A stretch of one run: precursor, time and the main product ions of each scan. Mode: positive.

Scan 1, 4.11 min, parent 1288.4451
258.962 = 10%
265.018 = 7%
351.147 = 8%
389.064 = 8%
395.846 = 7%
399.219 = 7%
437.963 = 9%
477.269 = 7%
492.264 = 9%
576.683 = 8%
617.703 = 7%
618.744 = 7%
630.842 = 8%
643.118 = 7%
646.712 = 7%
652.556 = 7%
652.723 = 37%
653.727 = 13%
654.725 = 100%
655.720 = 30%
656.713 = 61%
656.832 = 7%
657.364 = 7%
657.724 = 18%
658.725 = 35%
659.187 = 7%
659.351 = 7%
659.718 = 8%
670.747 = 8%
672.731 = 7%
693.749 = 7%
798.248 = 8%
930.538 = 8%
978.218 = 11%
1091.937 = 7%
1099.969 = 8%

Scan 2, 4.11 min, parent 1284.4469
159.076 = 7%
289.111 = 7%
301.180 = 7%
363.153 = 6%
408.036 = 8%
411.146 = 6%
541.194 = 7%
554.696 = 9%
557.676 = 6%
558.664 = 6%
572.664 = 8%
574.677 = 11%
614.547 = 6%
614.741 = 13%
633.970 = 6%
650.726 = 18%
652.720 = 48%
653.723 = 10%
654.722 = 100%
655.121 = 8%
655.729 = 19%
656.719 = 50%
657.696 = 10%
657.728 = 20%
658.718 = 7%
670.727 = 9%
676.748 = 7%
680.700 = 7%
783.160 = 7%
797.343 = 8%
886.852 = 6%
963.088 = 6%
996.466 = 7%
1054.531 = 6%
1078.371 = 6%
1099.764 = 7%

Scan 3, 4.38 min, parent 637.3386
96.922 = 9%
105.032 = 6%
105.065 = 6%
120.934 = 6%
145.101 = 7%
164.085 = 6%
187.127 = 7%
195.100 = 8%
204.115 = 7%
207.006 = 6%
215.103 = 23%
222.111 = 6%
231.129 = 8%
236.124 = 8%
246.117 = 8%
255.190 = 8%
264.102 = 7%
285.147 = 18%
286.149 = 6%
296.124 = 7%
307.989 = 7%
313.180 = 12%
314.180 = 10%
329.141 = 12%
331.189 = 100%
332.190 = 49%
346.934 = 7%
347.153 = 17%
348.166 = 12%
354.172 = 7%
355.130 = 7%
367.104 = 7%
367.654 = 7%
419.163 = 7%
552.794 = 6%
567.396 = 9%

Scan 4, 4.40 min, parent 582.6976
108.983 = 4%
116.852 = 5%
149.103 = 5%
162.103 = 5%
183.181 = 4%
196.089 = 4%
202.104 = 5%
206.122 = 5%
212.126 = 4%
249.757 = 4%
257.961 = 5%
265.083 = 4%
275.171 = 4%
284.712 = 4%
285.192 = 4%
313.222 = 6%
323.932 = 5%
395.260 = 5%
403.786 = 5%
426.263 = 7%
445.764 = 7%
468.694 = 4%
498.684 = 7%
508.678 = 5%
510.680 = 5%
524.679 = 5%
526.675 = 6%
526.728 = 4%
543.600 = 4%
550.675 = 29%
551.686 = 6%
552.674 = 67%
553.681 = 9%
554.672 = 100%
555.692 = 6%
582.700 = 36%

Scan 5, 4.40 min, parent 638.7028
205.083 = 6%
215.104 = 7%
216.102 = 4%
219.094 = 4%
233.114 = 5%
245.116 = 18%
285.151 = 8%
313.178 = 10%
329.138 = 6%
331.188 = 100%
332.193 = 23%
333.202 = 5%
347.151 = 7%
348.153 = 7%

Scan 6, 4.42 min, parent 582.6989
146.890 = 5%
161.095 = 5%
178.082 = 4%
179.085 = 4%
223.144 = 4%
235.164 = 4%
250.144 = 5%
303.151 = 5%
347.145 = 5%
354.848 = 4%
394.851 = 5%
402.897 = 4%
417.286 = 4%
419.760 = 8%
443.756 = 7%
444.751 = 4%
466.679 = 4%
496.685 = 6%
498.680 = 8%
506.420 = 5%
508.685 = 5%
509.707 = 5%
523.672 = 6%
524.669 = 7%
526.683 = 8%
539.209 = 5%
545.304 = 4%
550.676 = 31%
550.769 = 4%
551.676 = 17%
552.673 = 100%
552.822 = 4%
553.677 = 27%
554.671 = 89%
555.700 = 7%
582.699 = 50%

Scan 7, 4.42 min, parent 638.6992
112.042 = 4%
133.063 = 5%
181.107 = 5%
184.003 = 6%
187.010 = 6%
187.070 = 4%
218.121 = 4%
229.088 = 5%
233.110 = 9%
245.117 = 12%
249.103 = 5%
263.132 = 6%
270.198 = 5%
273.174 = 4%
274.155 = 6%
303.150 = 4%
304.196 = 4%
311.122 = 6%
313.178 = 8%
314.182 = 7%
329.140 = 12%
329.223 = 5%
331.187 = 100%
332.186 = 15%
333.185 = 7%
347.152 = 13%
353.171 = 4%
365.168 = 6%
387.162 = 5%
387.660 = 5%
488.777 = 5%
509.106 = 6%
550.255 = 4%
617.164 = 5%
622.351 = 5%
636.995 = 4%

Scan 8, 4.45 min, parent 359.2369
105.073 = 8%
110.070 = 7%
116.057 = 8%
123.042 = 7%
147.081 = 10%
147.114 = 9%
149.132 = 7%
159.086 = 10%
165.088 = 7%
168.089 = 8%
178.792 = 7%
180.029 = 7%
188.081 = 7%
205.165 = 7%
207.134 = 9%
218.963 = 9%
229.127 = 8%
233.136 = 8%
235.152 = 9%
244.944 = 10%
244.974 = 9%
246.162 = 7%
247.090 = 8%
249.071 = 8%
258.114 = 7%
281.149 = 8%
285.023 = 7%
297.063 = 7%
299.149 = 9%
300.228 = 8%
300.980 = 7%
305.242 = 9%
311.140 = 8%
357.203 = 23%
357.247 = 11%
359.240 = 100%

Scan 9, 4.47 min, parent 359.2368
123.084 = 5%
129.086 = 6%
132.086 = 7%
143.083 = 5%
151.112 = 5%
154.990 = 5%
155.095 = 5%
175.158 = 7%
195.117 = 5%
207.077 = 5%
227.044 = 6%
229.172 = 6%
230.814 = 5%
233.009 = 5%
233.118 = 5%
235.146 = 5%
243.183 = 6%
249.087 = 6%
261.112 = 8%
261.164 = 8%
279.144 = 5%
279.197 = 11%
298.056 = 5%
302.169 = 7%
303.312 = 5%
308.139 = 5%
311.091 = 5%
313.969 = 5%
320.762 = 6%
323.263 = 6%
325.004 = 5%
339.185 = 5%
341.152 = 5%
341.209 = 11%
357.202 = 25%
359.241 = 100%

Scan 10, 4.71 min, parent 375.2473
107.048 = 11%
107.121 = 7%
109.099 = 6%
112.009 = 8%
123.121 = 6%
125.063 = 6%
155.976 = 7%
161.137 = 7%
179.107 = 6%
188.111 = 8%
195.036 = 6%
213.112 = 6%
226.202 = 7%
234.082 = 8%
239.103 = 6%
241.124 = 7%
251.083 = 6%
257.110 = 6%
269.186 = 7%
275.198 = 7%
289.148 = 7%
295.199 = 6%
295.231 = 7%
299.876 = 6%
313.191 = 18%
315.183 = 10%
325.119 = 6%
329.374 = 7%
331.184 = 8%
331.212 = 6%
334.185 = 7%
344.236 = 7%
351.844 = 6%
373.213 = 15%
373.239 = 15%
375.250 = 100%

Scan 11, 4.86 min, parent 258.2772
117.071 = 13%
119.089 = 7%
131.018 = 9%
131.081 = 8%
133.025 = 10%
145.984 = 10%
149.135 = 9%
151.110 = 7%
161.062 = 9%
167.081 = 6%
174.076 = 8%
176.136 = 9%
179.960 = 7%
181.080 = 7%
181.110 = 10%
189.162 = 16%
193.123 = 6%
203.087 = 6%
204.029 = 8%
204.092 = 8%
207.180 = 8%
209.107 = 9%
210.017 = 7%
211.150 = 8%
213.083 = 7%
215.060 = 6%
218.054 = 8%
220.887 = 9%
222.125 = 7%
234.948 = 12%
237.941 = 6%
241.151 = 8%
249.090 = 8%
252.953 = 7%
256.294 = 6%
258.279 = 100%

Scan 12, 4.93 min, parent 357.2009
108.093 = 6%
145.103 = 5%
147.114 = 9%
149.056 = 14%
150.064 = 11%
178.060 = 6%
181.082 = 5%
187.053 = 5%
190.097 = 11%
191.181 = 6%
193.026 = 5%
215.102 = 8%
216.110 = 10%
229.118 = 51%
230.126 = 11%
231.130 = 7%
233.111 = 14%
246.120 = 6%
255.234 = 6%
269.150 = 15%
270.158 = 100%
271.163 = 24%
276.103 = 7%
278.110 = 6%
279.197 = 6%
287.161 = 13%
299.172 = 6%
311.159 = 68%
311.687 = 6%
312.168 = 13%
312.219 = 6%
317.222 = 8%
339.154 = 7%
339.190 = 13%
355.160 = 19%
357.202 = 67%

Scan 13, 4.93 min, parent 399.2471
91.989 = 8%
176.141 = 6%
201.013 = 6%
203.070 = 6%
209.150 = 6%
220.072 = 6%
221.159 = 7%
239.103 = 6%
240.987 = 7%
266.108 = 6%
266.163 = 6%
285.034 = 6%
287.195 = 7%
299.104 = 9%
316.173 = 7%
319.054 = 7%
320.869 = 8%
321.239 = 6%
341.402 = 7%
343.340 = 6%
345.345 = 7%
355.148 = 6%
356.158 = 6%
357.361 = 7%
358.359 = 6%
359.105 = 7%
359.365 = 7%
360.357 = 6%
364.937 = 6%
379.114 = 7%
382.150 = 6%
383.186 = 7%
384.235 = 7%
385.801 = 9%
397.237 = 6%
399.249 = 100%

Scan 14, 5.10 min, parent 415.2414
124.897 = 8%
133.062 = 7%
134.097 = 11%
145.091 = 7%
147.117 = 8%
161.131 = 14%
165.019 = 6%
168.115 = 7%
217.111 = 7%
231.092 = 11%
232.101 = 8%
241.123 = 7%
259.124 = 9%
261.196 = 11%
273.118 = 9%
289.101 = 12%
296.892 = 8%
303.055 = 7%
307.122 = 7%
315.137 = 8%
329.167 = 7%
333.167 = 7%
347.155 = 11%
355.047 = 7%
355.158 = 18%
357.171 = 9%
370.234 = 7%
372.179 = 7%
373.172 = 10%
375.441 = 8%
376.858 = 7%
377.349 = 9%
397.130 = 7%
397.237 = 7%
413.230 = 9%
415.244 = 100%

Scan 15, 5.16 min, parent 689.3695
139.033 = 10%
177.035 = 8%
187.116 = 8%
189.093 = 12%
190.097 = 8%
219.099 = 8%
220.075 = 10%
229.097 = 10%
230.126 = 9%
233.057 = 9%
253.064 = 10%
259.129 = 9%
261.109 = 9%
270.123 = 9%
270.146 = 8%
276.130 = 8%
277.111 = 9%
287.162 = 8%
311.163 = 12%
312.154 = 9%
318.250 = 9%
340.194 = 9%
341.190 = 10%
345.164 = 9%
355.163 = 19%
356.219 = 8%
357.206 = 100%
358.211 = 24%
359.261 = 10%
362.077 = 8%
373.159 = 10%
374.170 = 11%
374.197 = 18%
445.249 = 8%
591.087 = 9%
650.814 = 9%

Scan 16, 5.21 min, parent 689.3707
153.049 = 9%
168.050 = 10%
169.066 = 10%
189.038 = 9%
189.087 = 15%
221.053 = 12%
231.098 = 9%
241.116 = 12%
247.137 = 10%
259.127 = 16%
270.198 = 9%
271.129 = 20%
271.896 = 9%
273.085 = 9%
277.119 = 9%
294.083 = 10%
301.187 = 10%
304.137 = 9%
310.147 = 9%
311.159 = 10%
311.193 = 10%
339.194 = 19%
339.724 = 10%
355.160 = 15%
357.205 = 100%
358.211 = 9%
373.175 = 18%
376.186 = 10%
379.186 = 11%
413.275 = 10%
449.245 = 12%
495.164 = 10%
615.311 = 9%
618.792 = 9%
620.244 = 9%
633.368 = 10%

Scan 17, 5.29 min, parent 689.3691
111.041 = 8%
135.079 = 8%
189.087 = 8%
206.125 = 8%
216.066 = 8%
219.100 = 8%
227.954 = 8%
230.123 = 15%
231.097 = 8%
232.150 = 8%
244.977 = 8%
261.114 = 11%
271.129 = 9%
281.109 = 8%
311.161 = 13%
333.026 = 8%
339.198 = 16%
340.196 = 19%
341.160 = 9%
345.182 = 9%
353.155 = 9%
355.164 = 13%
357.203 = 100%
358.207 = 20%
373.170 = 18%
374.174 = 18%
379.167 = 9%
410.226 = 8%
462.261 = 9%
465.257 = 8%
522.765 = 8%
526.251 = 8%
586.730 = 8%
610.134 = 8%
622.744 = 10%
648.839 = 13%

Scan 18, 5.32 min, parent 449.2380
64.039 = 2%
121.102 = 2%
130.970 = 2%
133.005 = 2%
179.040 = 2%
179.075 = 2%
205.080 = 2%
211.042 = 3%
247.065 = 3%
253.072 = 2%
254.078 = 2%
258.901 = 2%
270.077 = 3%
281.045 = 2%
305.120 = 2%
308.065 = 2%
313.165 = 2%
330.014 = 2%
337.139 = 2%
337.720 = 2%
340.113 = 3%
354.995 = 2%
360.030 = 2%
361.176 = 4%
367.218 = 2%
373.170 = 11%
375.196 = 2%
376.212 = 2%
388.216 = 2%
388.882 = 2%
390.223 = 2%
405.248 = 4%
415.247 = 2%
447.234 = 2%
447.271 = 2%
449.241 = 100%

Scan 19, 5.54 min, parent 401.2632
109.101 = 5%
141.065 = 7%
146.109 = 5%
161.027 = 7%
170.975 = 6%
180.091 = 6%
207.054 = 5%
213.158 = 5%
227.193 = 5%
229.123 = 6%
230.173 = 7%
256.052 = 8%
290.018 = 7%
291.185 = 6%
293.164 = 6%
296.819 = 5%
299.076 = 6%
303.204 = 6%
326.768 = 6%
329.027 = 7%
330.900 = 6%
332.676 = 6%
333.759 = 5%
336.923 = 6%
340.872 = 7%
355.149 = 7%
355.662 = 6%
356.165 = 7%
357.216 = 10%
375.190 = 8%
379.190 = 6%
398.296 = 13%
399.207 = 9%
399.248 = 41%
399.302 = 6%
401.266 = 100%

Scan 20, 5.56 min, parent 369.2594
110.972 = 5%
117.058 = 6%
164.988 = 5%
165.090 = 6%
184.963 = 6%
185.055 = 6%
197.079 = 45%
197.143 = 5%
198.082 = 11%
199.081 = 5%
219.012 = 5%
239.118 = 6%
240.119 = 5%
242.211 = 5%
257.218 = 5%
261.219 = 6%
267.062 = 5%
271.068 = 5%
271.178 = 5%
277.203 = 5%
299.176 = 5%
307.059 = 5%
312.052 = 5%
325.164 = 5%
326.202 = 7%
327.163 = 5%
330.006 = 6%
337.178 = 6%
337.309 = 6%
350.210 = 8%
352.256 = 8%
366.245 = 5%
367.168 = 8%
367.223 = 21%
367.275 = 24%
369.260 = 100%

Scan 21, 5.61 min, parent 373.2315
123.044 = 6%
133.099 = 6%
134.123 = 7%
147.010 = 7%
155.001 = 13%
167.936 = 7%
183.116 = 7%
189.051 = 8%
197.982 = 6%
199.801 = 6%
200.939 = 6%
204.092 = 7%
207.177 = 6%
213.044 = 10%
214.914 = 8%
216.133 = 7%
231.137 = 6%
247.127 = 6%
259.160 = 7%
265.034 = 7%
265.258 = 7%
271.134 = 7%
272.158 = 7%
279.057 = 6%
312.669 = 9%
314.893 = 7%
315.208 = 7%
318.176 = 6%
330.875 = 8%
331.189 = 7%
339.177 = 7%
342.399 = 7%
355.156 = 11%
371.176 = 10%
371.221 = 22%
373.236 = 100%

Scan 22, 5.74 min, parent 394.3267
72.932 = 7%
98.030 = 10%
113.017 = 7%
169.019 = 7%
169.083 = 8%
185.163 = 8%
190.142 = 7%
192.899 = 8%
213.042 = 8%
217.120 = 7%
223.760 = 8%
227.092 = 7%
227.995 = 8%
229.754 = 10%
249.216 = 8%
251.095 = 9%
253.178 = 7%
254.184 = 12%
254.891 = 8%
255.154 = 7%
267.153 = 16%
268.196 = 8%
283.191 = 7%
287.124 = 8%
295.187 = 100%
302.875 = 7%
311.182 = 7%
331.150 = 8%
332.884 = 9%
332.929 = 9%
347.153 = 9%
361.012 = 7%
365.162 = 9%
375.254 = 9%
379.283 = 18%
394.328 = 60%

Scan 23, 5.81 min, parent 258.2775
95.050 = 4%
109.095 = 3%
111.081 = 4%
130.049 = 3%
131.020 = 3%
133.101 = 3%
154.043 = 4%
154.901 = 3%
161.055 = 4%
161.088 = 3%
166.996 = 3%
174.005 = 3%
175.028 = 4%
178.941 = 3%
178.993 = 3%
195.120 = 3%
197.988 = 3%
198.122 = 3%
207.175 = 6%
208.190 = 3%
208.762 = 4%
212.140 = 3%
215.035 = 3%
221.073 = 3%
223.055 = 5%
227.098 = 4%
234.137 = 4%
234.841 = 4%
234.987 = 5%
236.105 = 4%
236.978 = 4%
237.079 = 3%
240.274 = 3%
256.302 = 16%
258.279 = 100%

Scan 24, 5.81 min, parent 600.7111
105.073 = 6%
106.075 = 6%
109.101 = 7%
123.915 = 8%
137.096 = 7%
147.124 = 8%
191.137 = 6%
206.059 = 7%
243.068 = 6%
263.126 = 8%
266.169 = 7%
279.001 = 7%
334.156 = 6%
354.050 = 6%
379.939 = 6%
391.061 = 7%
409.049 = 6%
416.981 = 7%
436.963 = 6%
462.882 = 6%
465.313 = 6%
468.073 = 7%
502.687 = 6%
544.036 = 6%
552.672 = 52%
553.673 = 11%
554.674 = 63%
555.682 = 12%
556.672 = 28%
557.671 = 8%
575.517 = 7%
597.709 = 7%
598.716 = 60%
598.820 = 6%
599.126 = 6%
600.715 = 100%

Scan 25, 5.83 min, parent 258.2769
144.966 = 4%
145.074 = 3%
145.127 = 4%
162.092 = 4%
163.145 = 4%
165.142 = 4%
179.075 = 4%
181.016 = 4%
181.104 = 4%
185.088 = 5%
185.128 = 4%
187.075 = 3%
188.097 = 4%
189.165 = 4%
190.172 = 7%
195.092 = 6%
198.930 = 4%
199.065 = 4%
201.109 = 4%
203.064 = 4%
212.090 = 4%
216.947 = 5%
217.231 = 4%
219.933 = 4%
225.042 = 4%
227.095 = 6%
230.161 = 4%
234.951 = 5%
244.124 = 4%
252.959 = 3%
256.167 = 3%
256.270 = 8%
256.302 = 13%
258.279 = 100%

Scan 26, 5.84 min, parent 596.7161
143.022 = 6%
166.064 = 5%
173.035 = 5%
179.008 = 5%
207.029 = 5%
282.215 = 7%
342.845 = 5%
348.158 = 5%
353.182 = 5%
363.054 = 5%
365.173 = 7%
375.244 = 5%
393.232 = 6%
396.824 = 6%
398.837 = 7%
435.766 = 6%
474.763 = 5%
483.003 = 6%
516.507 = 7%
521.131 = 6%
522.663 = 6%
523.660 = 5%
537.967 = 6%
549.061 = 6%
550.677 = 42%
551.686 = 7%
552.673 = 74%
552.924 = 6%
553.680 = 27%
554.675 = 100%
554.779 = 6%
554.840 = 7%
555.682 = 17%
572.665 = 5%
577.128 = 5%
596.715 = 22%

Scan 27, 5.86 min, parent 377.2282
104.914 = 5%
116.991 = 5%
121.071 = 5%
135.081 = 6%
147.120 = 5%
149.098 = 6%
161.093 = 5%
173.018 = 5%
174.026 = 5%
181.054 = 4%
199.088 = 5%
203.061 = 5%
215.113 = 7%
225.037 = 8%
237.076 = 5%
239.047 = 5%
251.041 = 7%
263.976 = 5%
283.115 = 5%
298.248 = 7%
299.149 = 5%
301.121 = 5%
302.106 = 5%
305.221 = 5%
311.115 = 5%
316.198 = 5%
323.216 = 5%
327.239 = 5%
337.175 = 5%
337.921 = 5%
346.007 = 5%
358.174 = 5%
358.231 = 8%
361.148 = 7%
375.249 = 37%
377.227 = 100%

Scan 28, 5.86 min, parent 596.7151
69.946 = 7%
183.035 = 8%
199.149 = 9%
210.121 = 8%
212.061 = 8%
221.014 = 8%
221.051 = 13%
231.074 = 7%
283.121 = 7%
286.308 = 15%
287.134 = 8%
310.845 = 7%
321.147 = 8%
333.247 = 7%
347.156 = 15%
368.883 = 7%
369.166 = 8%
431.215 = 7%
444.748 = 10%
464.278 = 8%
468.335 = 7%
483.125 = 7%
508.706 = 14%
508.841 = 8%
510.676 = 16%
520.599 = 7%
522.678 = 8%
550.675 = 26%
551.677 = 13%
552.675 = 81%
553.689 = 16%
554.674 = 100%
555.727 = 7%
579.055 = 9%
594.847 = 8%
596.714 = 23%

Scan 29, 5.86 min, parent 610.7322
145.048 = 8%
146.071 = 9%
161.095 = 10%
185.128 = 10%
250.191 = 10%
271.170 = 9%
274.887 = 8%
285.117 = 8%
297.234 = 9%
303.932 = 8%
318.062 = 9%
319.130 = 8%
321.265 = 9%
331.202 = 8%
339.195 = 11%
357.218 = 11%
370.272 = 11%
417.188 = 8%
430.179 = 8%
461.243 = 8%
463.770 = 25%
465.774 = 8%
472.800 = 8%
475.292 = 8%
542.685 = 26%
542.824 = 9%
544.685 = 21%
550.674 = 20%
552.676 = 55%
552.758 = 8%
553.681 = 31%
553.715 = 10%
554.668 = 100%
570.679 = 14%
572.683 = 17%
610.731 = 46%

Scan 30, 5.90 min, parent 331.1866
52.938 = 1%
115.999 = 1%
138.066 = 1%
148.044 = 1%
157.083 = 1%
160.031 = 1%
163.079 = 1%
166.059 = 5%
167.066 = 2%
175.103 = 1%
178.096 = 1%
179.066 = 1%
180.072 = 1%
191.066 = 2%
191.103 = 1%
192.075 = 2%
205.085 = 11%
206.089 = 2%
207.137 = 2%
214.873 = 1%
217.085 = 1%
221.077 = 2%
225.158 = 1%
229.116 = 1%
230.121 = 1%
234.086 = 4%
241.130 = 1%
262.042 = 1%
273.173 = 1%
279.962 = 1%
293.213 = 1%
298.753 = 1%
313.180 = 1%
317.218 = 1%
329.166 = 3%
331.187 = 100%

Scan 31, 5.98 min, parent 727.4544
133.106 = 12%
185.101 = 12%
187.029 = 13%
197.034 = 10%
200.128 = 10%
243.024 = 10%
243.148 = 11%
247.059 = 11%
257.105 = 11%
268.137 = 9%
278.220 = 10%
279.180 = 11%
323.104 = 10%
325.082 = 10%
347.159 = 10%
353.219 = 10%
358.995 = 10%
369.142 = 15%
375.930 = 11%
383.216 = 15%
405.229 = 10%
411.218 = 10%
439.145 = 11%
455.184 = 10%
531.986 = 9%
539.999 = 10%
543.223 = 11%
547.201 = 11%
573.336 = 13%
594.681 = 10%
613.623 = 9%
634.650 = 12%
681.186 = 11%
684.749 = 12%
724.416 = 10%
727.461 = 100%

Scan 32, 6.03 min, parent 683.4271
105.071 = 10%
107.104 = 8%
119.085 = 7%
155.087 = 7%
187.023 = 9%
235.091 = 10%
245.104 = 9%
248.135 = 10%
271.010 = 7%
283.202 = 9%
289.105 = 11%
290.191 = 10%
295.166 = 8%
297.080 = 8%
347.149 = 8%
347.809 = 8%
351.128 = 8%
359.147 = 9%
360.139 = 9%
361.281 = 8%
372.285 = 8%
375.194 = 9%
375.254 = 10%
412.110 = 10%
458.294 = 8%
480.055 = 9%
557.295 = 8%
589.031 = 8%
597.309 = 12%
603.891 = 10%
623.986 = 7%
638.080 = 8%
653.399 = 7%
662.445 = 7%
680.434 = 8%
683.435 = 100%

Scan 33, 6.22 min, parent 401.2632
45.967 = 6%
119.087 = 7%
145.022 = 8%
148.991 = 7%
151.081 = 7%
157.101 = 6%
159.038 = 6%
159.113 = 13%
168.084 = 8%
189.163 = 8%
204.123 = 7%
223.061 = 6%
247.134 = 6%
273.088 = 8%
277.971 = 7%
278.871 = 6%
279.034 = 7%
285.077 = 8%
294.288 = 7%
297.142 = 8%
309.041 = 7%
312.155 = 6%
315.834 = 6%
338.097 = 6%
338.859 = 6%
343.262 = 6%
345.841 = 8%
354.007 = 8%
357.179 = 7%
358.073 = 7%
375.881 = 6%
381.193 = 7%
398.841 = 6%
399.187 = 6%
399.250 = 38%
401.266 = 100%

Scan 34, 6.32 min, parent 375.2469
53.084 = 56%
111.117 = 55%
123.114 = 55%
136.992 = 56%
142.070 = 50%
143.878 = 57%
145.103 = 57%
153.019 = 55%
153.120 = 54%
156.048 = 55%
160.056 = 52%
179.064 = 73%
179.088 = 56%
181.126 = 59%
183.027 = 56%
185.126 = 51%
186.080 = 62%
187.034 = 56%
189.036 = 59%
194.092 = 68%
194.148 = 52%
201.129 = 59%
213.158 = 52%
214.926 = 60%
237.134 = 67%
285.296 = 56%
289.148 = 100%
290.150 = 52%
297.242 = 93%
298.836 = 57%
307.157 = 84%
325.668 = 52%
327.189 = 60%
336.854 = 52%
347.000 = 56%
355.166 = 60%

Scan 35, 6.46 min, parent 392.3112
111.081 = 7%
129.077 = 7%
139.115 = 8%
148.018 = 7%
149.027 = 7%
167.029 = 6%
180.831 = 8%
223.066 = 7%
225.035 = 6%
227.043 = 10%
227.115 = 10%
237.946 = 9%
239.996 = 7%
245.085 = 6%
262.841 = 6%
267.159 = 9%
273.028 = 8%
273.137 = 8%
279.862 = 6%
283.965 = 7%
287.049 = 6%
289.120 = 6%
289.157 = 6%
293.170 = 11%
295.179 = 7%
311.252 = 7%
312.255 = 12%
314.194 = 8%
327.224 = 7%
330.013 = 7%
333.141 = 7%
343.235 = 6%
359.897 = 7%
373.169 = 5%
390.132 = 6%
392.314 = 100%

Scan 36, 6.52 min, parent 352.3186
151.098 = 83%
167.035 = 65%
173.030 = 63%
175.139 = 63%
177.093 = 68%
194.917 = 60%
197.141 = 100%
199.116 = 68%
221.053 = 80%
236.161 = 85%
257.076 = 78%
272.293 = 58%
303.014 = 72%
305.239 = 60%
314.212 = 70%
328.029 = 67%
331.169 = 58%
347.123 = 73%
349.199 = 93%

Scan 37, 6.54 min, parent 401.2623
105.071 = 5%
137.101 = 5%
179.106 = 5%
189.096 = 4%
197.121 = 5%
205.111 = 5%
211.146 = 4%
216.077 = 6%
232.046 = 5%
232.140 = 5%
238.057 = 4%
243.928 = 5%
247.143 = 5%
258.193 = 6%
263.126 = 4%
266.095 = 6%
282.067 = 5%
295.230 = 5%
302.106 = 4%
311.224 = 6%
323.260 = 5%
344.069 = 5%
345.108 = 5%
357.116 = 6%
357.180 = 4%
359.188 = 4%
362.959 = 5%
364.184 = 5%
364.283 = 5%
365.987 = 5%
366.111 = 5%
367.058 = 4%
382.134 = 8%
399.251 = 26%
399.310 = 22%
401.266 = 100%

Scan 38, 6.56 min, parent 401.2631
72.974 = 4%
122.068 = 4%
135.058 = 5%
145.098 = 6%
166.028 = 6%
183.159 = 5%
185.066 = 5%
197.043 = 5%
197.104 = 4%
229.088 = 5%
234.103 = 6%
260.004 = 4%
268.082 = 5%
272.063 = 4%
294.964 = 5%
295.186 = 4%
298.237 = 5%
300.234 = 5%
308.065 = 5%
319.100 = 5%
320.085 = 4%
320.912 = 5%
325.187 = 5%
329.992 = 5%
331.190 = 5%
348.091 = 5%
349.191 = 4%
357.105 = 5%
364.105 = 5%
365.709 = 6%
383.126 = 6%
386.825 = 5%
398.290 = 5%
399.256 = 20%
399.307 = 16%
401.266 = 100%

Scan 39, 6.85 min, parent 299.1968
95.085 = 5%
111.117 = 4%
123.121 = 5%
129.070 = 4%
132.932 = 4%
135.114 = 4%
147.078 = 5%
147.876 = 4%
161.093 = 5%
164.108 = 5%
173.136 = 5%
179.143 = 4%
189.161 = 4%
199.116 = 5%
220.790 = 4%
235.156 = 4%
238.132 = 5%
239.242 = 5%
249.128 = 4%
250.166 = 5%
251.234 = 4%
253.254 = 4%
254.012 = 4%
257.251 = 4%
258.175 = 4%
258.275 = 6%
260.254 = 4%
262.075 = 4%
263.233 = 4%
275.260 = 5%
277.156 = 4%
279.230 = 6%
285.226 = 4%
297.189 = 7%
297.239 = 18%
299.200 = 100%

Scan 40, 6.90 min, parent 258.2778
86.058 = 4%
106.069 = 4%
122.057 = 4%
123.046 = 6%
137.099 = 4%
153.120 = 4%
156.090 = 5%
159.086 = 5%
179.959 = 4%
180.981 = 5%
189.160 = 8%
190.161 = 4%
194.034 = 5%
207.174 = 4%
211.097 = 4%
212.140 = 5%
218.942 = 5%
225.137 = 4%
227.077 = 4%
234.131 = 4%
234.940 = 4%
237.064 = 5%
237.125 = 5%
238.125 = 5%
240.900 = 4%
241.200 = 4%
248.152 = 6%
254.973 = 5%
256.264 = 11%
258.279 = 100%

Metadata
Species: Cyanobacteria
Mass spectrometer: maXis
Preparation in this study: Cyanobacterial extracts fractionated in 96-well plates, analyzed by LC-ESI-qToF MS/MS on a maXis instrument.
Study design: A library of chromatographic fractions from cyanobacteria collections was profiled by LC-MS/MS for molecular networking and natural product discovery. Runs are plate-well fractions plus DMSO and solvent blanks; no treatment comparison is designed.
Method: LC-ESI-qToF MS/MS, maXis
Project: Cyanobacteria
